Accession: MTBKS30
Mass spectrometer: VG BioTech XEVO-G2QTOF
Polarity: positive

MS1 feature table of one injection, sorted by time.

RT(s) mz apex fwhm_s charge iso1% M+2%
51 211.091 3.4e2 1 - - -
51 306.949 7.4e2 1 - - -
51 211.085 7.0e2 2 - - -
51 198.051 6.5e2 2 - - -
51 272.789 6.1e2 1 - - -
51 196.858 5.7e2 1 - - -
51 438.712 4.1e2 1 - - -
51 345.893 4.0e2 1 - - -
51 284.817 4.0e2 1 - - -
51 198.856 3.7e2 1 - - -
51 183.959 8.0e2 1 - - -
51 195.979 6.7e2 1 - - -
51 249.906 3.6e2 1 - - -
51 249.913 5.0e2 1 - - -
51 270.790 4.3e2 1 - - -
51 177.092 4.3e2 1 - - -
51 286.784 3.3e2 1 - - -
51 323.846 8.1e2 1 - - -
51 335.851 6.1e2 1 - - -
51 222.027 4.9e2 1 - - -
51 260.761 4.6e2 1 - - -
51 380.063 3.6e2 1 - - -
51 262.757 5.0e2 1 - - -
51 106.087 4.8e2 1 - - -
51 323.839 4.5e2 1 - - -
51 336.698 4.0e2 0 - - -
51 337.858 8.7e2 1 - - -
51 140.070 8.5e2 2 - - -
51 383.845 7.3e2 1 - - -
51 167.022 7.0e2 1 - - -
51 214.842 4.7e2 1 - - -
51 336.687 4.6e2 1 - - -
51 187.029 4.0e2 1 - - -
51 74.024 3.5e2 2 - - -
51 296.063 8.5e2 1 - - -
51 106.050 6.7e2 1 - - -
51 382.081 4.6e2 1 - - -
51 432.920 4.0e2 1 - - -
51 125.060 3.9e2 2 - - -
51 133.058 3.1e2 1 - - -
52 167.018 5.2e2 1 - - -
52 336.954 4.3e2 1 - - -
52 124.074 4.3e2 1 - - -
52 359.901 3.2e2 1 - - -
52 263.926 6.7e2 1 - - -
52 342.106 4.3e2 2 - - -
52 88.037 3.6e2 1 - - -
52 383.077 3.1e2 1 - - -
52 397.861 8.5e2 1 - - -
52 214.848 6.2e2 1 - - -
52 225.972 5.1e2 1 - - -
52 88.040 3.8e2 1 - - -
52 286.136 3.7e2 2 - - -
52 124.078 3.7e2 1 - - -
52 120.066 6.3e2 2 - - -
52 286.140 5.5e2 1 - - -
52 181.071 3.6e2 2 - - -
52 382.074 3.1e2 1 - - -
52 81.033 4.1e2 1 - - -
52 309.059 3.1e2 2 - - -
52 336.947 4.5e2 2 - - -
52 298.994 5.4e2 2 - - -
52 124.075 4.3e2 1 - - -
53 209.954 5.3e2 1 - - -
53 357.025 4.9e2 1 - - -
53 174.883 4.8e2 1 - - -
53 298.989 6.3e2 2 - - -
53 145.047 5.7e2 1 - - -
53 221.028 4.4e2 2 - - -
53 109.028 7.2e2 1 - - -
53 97.029 6.2e2 3 - - -
53 296.071 5.1e2 1 - - -
53 131.033 3.4e2 1 - - -
53 322.968 3.1e2 1 - - -
53 399.149 3.3e2 1 - - -
53 204.086 3.6e2 1 - - -
53 399.135 3.1e2 1 - - -
54 285.013 6.4e2 2 - - -
54 173.022 4.6e2 1 - - -
54 357.248 5.4e2 1 - - -
54 174.885 3.6e2 1 - - -
54 100.076 4.2e2 1 - - -
54 97.026 3.8e2 1 - - -
54 455.117 3.7e2 1 - - -
54 247.060 8.1e2 2 - - -
55 157.049 3.3e2 2 - - -
55 298.994 3.9e2 2 - - -
55 174.889 6.8e2 1 - - -
55 158.961 3.9e2 1 - - -
55 219.031 4.8e2 1 - - -
55 84.080 3.2e2 0 - - -
55 225.201 3.1e2 1 - - -
56 147.072 3.9e2 1 - - -
56 517.006 6.6e2 1 - - -
56 118.122 4.1e2 2 - - -
56 149.062 4.3e2 1 - - -
56 516.995 4.1e2 1 - - -
56 397.041 5.3e2 1 - - -
56 365.107 5.1e2 1 - - -
56 228.050 3.9e2 1 - - -
